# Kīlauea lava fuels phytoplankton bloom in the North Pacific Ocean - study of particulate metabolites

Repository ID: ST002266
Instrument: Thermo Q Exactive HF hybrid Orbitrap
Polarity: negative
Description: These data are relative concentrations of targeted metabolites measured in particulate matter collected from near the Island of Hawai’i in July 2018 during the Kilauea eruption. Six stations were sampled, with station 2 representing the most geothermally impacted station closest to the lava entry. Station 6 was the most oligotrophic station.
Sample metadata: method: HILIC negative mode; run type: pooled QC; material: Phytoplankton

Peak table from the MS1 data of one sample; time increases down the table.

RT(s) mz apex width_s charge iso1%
217 135.9442 2.7e5 357 - -
217 133.9908 2.2e5 13 - -
217 60.9741 1.3e5 12 - -
217 201.1243 9.9e4 14 - -
217 237.8715 6.8e4 6 - -
218 129.0911 9.0e4 17 - -
218 92.0495 7.1e4 20 - -
221 60.9669 3.0e5 15 - -
221 377.1429 1.7e5 40 - -
221 160.9107 8.0e4 6 - -
222 169.0692 3.0e5 12 - -
222 60.9474 2.2e5 14 - -
222 61.0359 1.9e5 16 - -
222 152.0346 8.3e4 6 - -
223 61.0101 1.1e5 10 - -
224 74.9926 1.2e5 193 - -
224 196.9027 7.1e4 13 - -
224 141.0741 1.2e5 9 - -
224 84.0079 1.1e5 28 - -
225 281.2491 1.1e5 8 - -
225 134.8938 9.8e4 31 - -
225 98.0236 7.5e4 12 - -
227 221.0820 3.3e5 5 - -
227 206.1629 8.1e4 5 - -
228 61.0271 2.2e5 26 - -
228 123.0554 9.9e4 12 - -
228 238.1088 8.7e4 28 - -
229 265.1483 1.0e5 42 - -
229 192.9111 7.4e4 5 - -
229 117.0183 7.4e4 18 - -
230 109.0397 3.2e5 12 - -
230 93.0447 1.7e5 27 - -
230 136.9905 1.2e5 9 - -
230 256.0862 1.1e5 25 - -
230 174.9542 6.5e4 10 - -
231 111.0190 3.0e5 17 - -
232 117.9277 3.5e5 140 - -
232 137.0348 3.4e5 23 - -
232 382.7349 5.6e4 5 - -
233 214.0801 2.8e5 72 - -
233 151.0393 6.9e4 7 - -
234 60.9667 2.9e5 17 - -
234 214.0806 2.6e5 45 - -
234 87.0076 7.5e4 20 - -
234 204.0525 5.8e4 11 - -
235 366.0359 1.1e5 11 - -
235 233.1546 9.1e4 28 - -
235 156.9430 7.5e4 11 - -
235 135.0291 6.3e4 21 - -
235 143.9148 6.1e4 8 - -
235 129.0548 5.6e4 5 - -
235 148.9237 5.2e4 6 - -
236 150.9216 7.5e4 8 - -
237 235.9539 7.8e4 8 - -
238 60.9740 8.5e4 5 - -
238 212.8725 7.0e4 6 - -
238 129.0912 6.2e4 14 - -
238 60.9571 1.8e5 38 - -
239 206.1629 6.7e4 14 - -
240 72.9919 1.0e5 21 - -
241 60.9673 2.9e5 7 - -
241 113.0234 5.9e4 15 - -
242 277.0104 1.6e5 20 - -
242 227.7903 1.4e5 44 - -
242 237.8715 8.4e4 6 - -
242 60.9781 8.2e4 12 - -
243 249.0983 1.5e5 120 - -
243 154.0866 1.2e5 74 - -
243 77.9685 9.1e4 35 - -
243 250.1452 8.9e4 16 - -
244 186.1131 2.1e5 15 - -
244 78.9657 1.1e5 26 - -
244 102.0550 9.5e4 49 - -
246 192.0523 1.5e5 16 - -
246 226.1084 6.6e4 8 - -
247 192.9126 1.1e5 12 - -
247 103.9978 7.3e4 6 - -
249 137.0347 2.4e5 6 - -
249 112.9846 5.5e4 6 - -
250 227.7912 1.3e5 18 - -
250 215.0919 8.1e4 7 - -
250 174.9542 7.1e4 11 - -
252 227.7869 1.2e5 5 - -
252 60.9737 1.2e5 41 - -
252 61.0089 1.1e5 28 - -
252 117.0184 7.9e4 16 - -
252 348.8701 1.7e5 10 - -
252 132.8670 1.1e5 17 - -
252 127.8964 8.1e4 28 - -
252 281.2490 7.8e4 11 - -
252 228.0702 7.6e4 4 - -
253 105.9349 2.3e5 33 - -
254 338.9100 2.0e5 27 - -
254 112.9705 9.5e4 11 - -
254 206.1630 6.0e4 12 - -
255 212.8345 2.6e5 20 - -
255 214.8325 2.4e5 19 - -
255 115.9387 1.3e5 9 - -
255 194.8682 1.2e5 19 - -
255 95.9511 8.7e4 11 - -
256 205.8670 3.4e5 19 - -
256 346.8723 1.7e5 30 - -
256 207.8650 9.0e4 18 - -
257 196.8664 1.4e5 14 - -
257 430.8359 1.2e5 35 - -
257 143.9147 1.1e5 12 - -
257 238.8699 8.9e4 10 - -
257 98.0236 7.6e4 14 - -
257 101.0233 6.6e4 6 - -
257 129.0547 6.0e4 12 - -
258 60.9475 1.7e5 16 - -
258 61.0359 1.7e5 16 - -
258 129.0911 8.3e4 10 - -
258 294.8000 6.3e4 9 - -
259 125.8990 1.9e5 19 - -
259 216.8301 1.0e5 18 - -
259 311.1691 7.3e4 17 - -
260 72.9919 1.2e5 12 - -
260 151.0393 5.3e4 6 - -
263 107.9331 1.3e5 20 - -
263 135.0290 7.3e4 5 - -
264 125.8992 2.0e5 17 - -
266 340.9081 8.4e4 17 - -
266 233.1545 8.4e4 16 - -
266 124.9905 7.9e4 15 - -
267 562.8747 3.4e5 22 - -
267 280.2650 1.6e5 32 - -
267 235.1213 1.6e5 69 - -
267 227.2015 1.4e5 143 - -
267 328.9063 1.1e5 16 - -
268 302.0665 9.3e4 11 - -
268 132.8670 8.7e4 18 - -
268 235.9537 6.6e4 12 - -
270 60.9742 1.2e5 14 - -
270 89.0233 1.0e5 101 - -
271 109.0397 1.0e5 7 - -
271 63.9996 8.3e4 9 - -
271 217.1191 8.0e4 9 - -
271 185.0121 7.8e4 16 - -
272 60.9667 2.5e5 20 - -
272 211.2818 6.0e4 6 - -
273 139.0315 1.9e5 18 - -
273 232.9248 1.1e5 76 - -
273 135.0438 5.9e4 6 - -
274 215.0922 7.9e4 23 - -
274 238.8701 7.5e4 7 - -
274 208.9343 6.6e4 8 - -
275 60.9799 1.1e5 16 - -
275 127.8964 8.6e4 17 - -
276 60.9566 2.2e5 13 - -
277 143.9147 7.6e4 19 - -
278 227.7886 1.3e5 13 - -
279 103.0390 2.9e5 111 - -
279 61.0049 1.3e5 13 - -
280 158.0076 2.2e5 14 - -
280 228.0702 7.4e4 7 - -
280 234.8722 6.8e4 6 - -
281 473.2833 1.2e5 19 - -
281 355.0988 6.4e4 9 - -
281 237.8714 5.8e4 10 - -
283 210.0594 3.0e5 28 - -
283 109.0397 2.9e5 5 - -
283 265.1485 9.2e4 33 - -
283 96.0080 7.6e4 6 - -
284 141.0007 1.9e5 82 - -
284 106.9798 9.8e4 11 - -
284 211.2819 7.6e4 14 - -
285 152.0379 3.3e5 14 - -
286 60.9739 1.1e5 29 - -
286 129.0911 9.8e4 20 - -
286 192.9109 8.6e4 19 - -
287 60.9474 2.0e5 21 - -
287 140.0096 1.5e5 28 - -
287 61.0092 1.3e5 42 - -
287 98.0237 1.1e5 15 - -
287 281.2490 1.0e5 20 - -
287 208.9342 9.6e4 31 - -
287 96.9838 8.6e4 22 - -
288 212.8726 8.3e4 29 - -
288 234.8721 6.6e4 6 - -
289 61.0268 1.9e5 16 - -
289 87.0076 1.5e5 32 - -
289 250.1452 8.1e4 16 - -
290 138.0188 1.5e5 51 - -
290 135.0497 1.3e5 27 - -
290 61.0051 1.3e5 13 - -
290 227.7894 1.2e5 20 - -
290 74.9896 1.2e5 12 - -
290 156.9432 8.4e4 22 - -
290 164.0016 3.3e5 24 - -
290 214.0804 3.3e5 82 - -
290 115.0391 1.3e5 51 - -
291 78.9657 1.1e5 62 - -
292 155.9462 1.1e5 44 - -
292 129.0547 7.0e4 6 - -
293 194.0757 2.6e5 39 - -
293 227.7853 1.3e5 4 - -
293 325.1850 7.4e4 26 - -
294 61.0272 2.1e5 19 - -
294 94.0287 8.8e4 15 - -
295 174.9542 1.0e5 55 - -
296 60.9787 1.1e5 19 - -
296 217.1191 6.1e4 15 - -
297 134.8937 9.0e4 20 - -
298 60.9662 2.7e5 14 - -
298 60.8700 2.5e5 7 - -
298 109.0398 2.4e5 9 - -
299 107.9332 7.7e4 10 - -
299 184.0070 6.8e4 7 - -
301 238.8700 7.6e4 22 - -
302 355.0988 1.3e5 9 - -
302 118.9259 1.1e5 49 - -
303 473.2834 1.1e5 17 - -
303 151.0393 9.1e4 11 - -
304 60.9671 3.6e5 14 - -
304 73.0283 3.3e5 65 - -
304 60.9568 2.3e5 32 - -
304 164.0347 1.3e5 129 - -
304 228.0701 1.1e5 7 - -
304 238.1089 7.9e4 16 - -
304 292.8919 7.5e4 15 - -
305 61.1146 3.2e5 6 - -
306 232.9247 1.9e5 18 - -
306 357.0624 1.5e5 21 - -
306 96.9837 9.8e4 20 - -
306 206.1629 7.0e4 19 - -
306 103.9979 6.6e4 18 - -
307 61.0360 1.6e5 12 - -
307 60.9475 1.5e5 10 - -
307 265.1484 1.2e5 17 - -
308 173.9569 1.4e5 51 - -
308 366.0358 1.1e5 42 - -
308 102.0550 1.0e5 51 - -
308 311.1693 9.8e4 20 - -
308 219.1755 7.4e4 10 - -
308 281.2488 7.3e4 20 - -
309 83.0240 3.5e5 5 - -
309 272.8838 1.4e5 34 - -
309 129.0912 9.0e4 9 - -
309 91.0290 8.7e4 11 - -
309 310.9027 6.9e4 7 - -
310 61.1146 3.6e5 9 - -
310 60.8695 3.5e5 15 - -
310 355.0988 8.2e4 12 - -
311 60.9673 3.4e5 7 - -
311 129.0547 7.0e4 8 - -
312 224.8035 2.1e5 12 - -
312 362.7151 1.5e5 11 - -
312 227.7855 1.3e5 74 - -
312 60.9739 1.1e5 24 - -
313 217.8358 3.5e5 14 - -
313 226.8011 1.7e5 7 - -
313 304.7708 1.2e5 12 - -
313 60.9758 1.1e5 19 - -
313 137.0267 6.7e4 9 - -
314 188.9050 1.5e5 9 - -
314 61.0091 1.2e5 28 - -
314 228.0701 7.5e4 5 - -
316 438.8081 2.8e5 11 - -
316 443.6442 2.7e5 7 - -
316 360.7154 1.7e5 12 - -
316 300.8705 1.3e5 9 - -
316 306.7693 1.2e5 7 - -
317 440.8062 1.3e5 11 - -
317 61.0359 1.3e5 7 - -
317 211.8826 1.2e5 6 - -
317 445.6427 1.1e5 7 - -
318 194.9396 1.2e5 58 - -
319 311.1693 8.3e4 8 - -
319 148.1125 5.9e4 8 - -
320 251.0321 1.5e5 15 - -
320 121.0649 7.2e4 16 - -
321 235.9538 2.6e5 18 - -
321 61.0268 1.8e5 13 - -
321 251.8228 1.2e5 6 - -
321 103.9979 5.9e4 6 - -
321 212.1320 5.5e4 5 - -
322 61.0028 1.6e5 7 - -
322 313.9317 1.1e5 18 - -
322 137.9397 1.0e5 86 - -
323 161.9130 1.1e5 13 - -
323 151.0393 7.9e4 20 - -
323 159.8861 7.8e4 6 - -
324 61.1146 3.5e5 6 - -
324 60.9671 3.1e5 8 - -
324 63.9914 1.8e5 15 - -
324 248.8938 1.3e5 6 - -
324 348.8700 9.7e4 20 - -
324 134.8937 8.8e4 11 - -
324 473.2835 7.8e4 15 - -
324 134.0463 6.5e4 16 - -
325 273.0767 3.3e5 13 - -
325 107.0352 1.5e5 8 - -
325 152.0379 1.4e5 16 - -
325 206.1630 6.2e4 11 - -
325 62.9843 5.9e4 5 - -
326 60.8706 2.4e5 6 - -
326 61.0090 1.1e5 12 - -
328 60.9475 2.1e5 50 - -
328 214.8325 6.7e4 14 - -
328 238.1088 6.2e4 6 - -
329 281.2488 8.3e4 7 - -
332 89.0233 9.3e4 34 - -
333 306.0584 1.9e5 8 - -
333 117.0184 6.6e4 7 - -
334 123.9011 3.1e5 51 - -
334 61.0270 2.1e5 17 - -
334 227.7894 1.2e5 15 - -
335 83.0239 3.1e5 5 - -
335 63.9996 9.3e4 6 - -
335 226.1084 6.3e4 9 - -
335 132.8670 5.7e4 19 - -
335 87.0076 4.9e4 7 - -
336 107.0353 3.1e5 7 - -
336 61.1144 2.6e5 7 - -
336 136.0395 1.5e5 25 - -
336 148.1123 6.4e4 9 - -
338 60.9745 1.1e5 35 - -
338 117.0910 7.1e4 14 - -
339 72.9919 1.8e5 70 - -
339 164.0347 1.6e5 11 - -
340 61.0359 1.5e5 24 - -
340 92.0495 1.2e5 22 - -
341 61.0269 1.9e5 23 - -
341 61.0097 1.5e5 39 - -
342 129.0912 9.3e4 23 - -
342 212.8344 7.3e4 8 - -
342 127.8964 6.1e4 8 - -
342 136.1019 5.9e4 11 - -
342 137.0267 4.9e4 10 - -
342 411.0901 1.2e5 14 - -
342 107.9331 7.5e4 9 - -
343 61.1145 3.3e5 5 - -
343 143.9148 6.7e4 19 - -
343 124.9905 6.4e4 9 - -
344 279.0394 1.0e5 19 - -
344 338.9102 1.0e5 39 - -
344 228.0702 8.4e4 22 - -
344 250.1452 8.3e4 34 - -
344 166.0174 6.5e4 15 - -
345 60.9672 3.5e5 19 - -
345 160.9108 4.8e4 10 - -
346 61.0187 2.9e5 8 - -
346 390.1762 2.2e5 29 - -
346 99.9247 1.7e5 89 - -
346 243.0625 1.6e5 22 - -
347 251.0787 1.0e5 36 - -
348 180.0938 3.6e5 25 - -
348 135.0967 2.4e5 26 - -
348 265.1484 9.1e4 26 - -
349 60.9768 1.2e5 60 - -
350 178.0806 1.7e5 28 - -
350 473.2836 1.1e5 20 - -
350 135.0290 1.0e5 27 - -
351 60.9634 8.6e4 17 - -
352 121.0649 7.9e4 14 - -
352 151.0393 7.8e4 12 - -
352 311.1695 6.9e4 16 - -
354 391.1805 8.2e4 14 - -
355 227.7885 1.4e5 7 - -
356 128.0344 6.3e4 12 - -
357 292.8919 1.3e5 40 - -
357 146.0240 5.3e4 9 - -
358 210.0594 2.4e5 26 - -
358 232.9248 2.2e5 59 - -
358 60.9566 2.2e5 31 - -
358 310.9027 1.0e5 38 - -
358 148.1124 9.6e4 11 - -
358 118.9259 9.3e4 53 - -
358 260.1294 8.3e4 8 - -
358 96.9838 7.9e4 23 - -
358 117.0911 5.5e4 7 - -
358 215.0826 4.8e4 7 - -
359 92.0495 1.2e5 24 - -
359 60.9741 9.1e4 24 - -
359 61.0088 8.2e4 12 - -
360 208.9343 1.2e5 63 - -
360 115.0391 1.2e5 58 - -
360 84.0079 1.1e5 140 - -
360 233.1546 1.0e5 116 - -
362 60.9672 3.2e5 4 - -
362 192.9110 1.1e5 45 - -
362 165.0400 6.2e4 12 - -
363 107.0352 3.4e5 8 - -
363 61.0269 1.8e5 13 - -
363 220.9980 1.5e5 25 - -
363 206.1629 9.5e4 12 - -
363 170.0817 6.5e4 20 - -
363 135.0443 6.4e4 7 - -
364 214.0802 3.1e5 25 - -
364 280.2650 1.1e5 69 - -
365 194.9396 1.7e5 65 - -
365 98.0237 8.1e4 14 - -
365 129.0912 7.0e4 8 - -
365 355.0988 6.3e4 7 - -
367 195.9055 2.4e5 68 - -
367 168.0495 2.3e5 78 - -
367 141.0007 2.0e5 46 - -
369 96.9764 3.1e5 143 - -
369 199.1700 1.1e5 68 - -
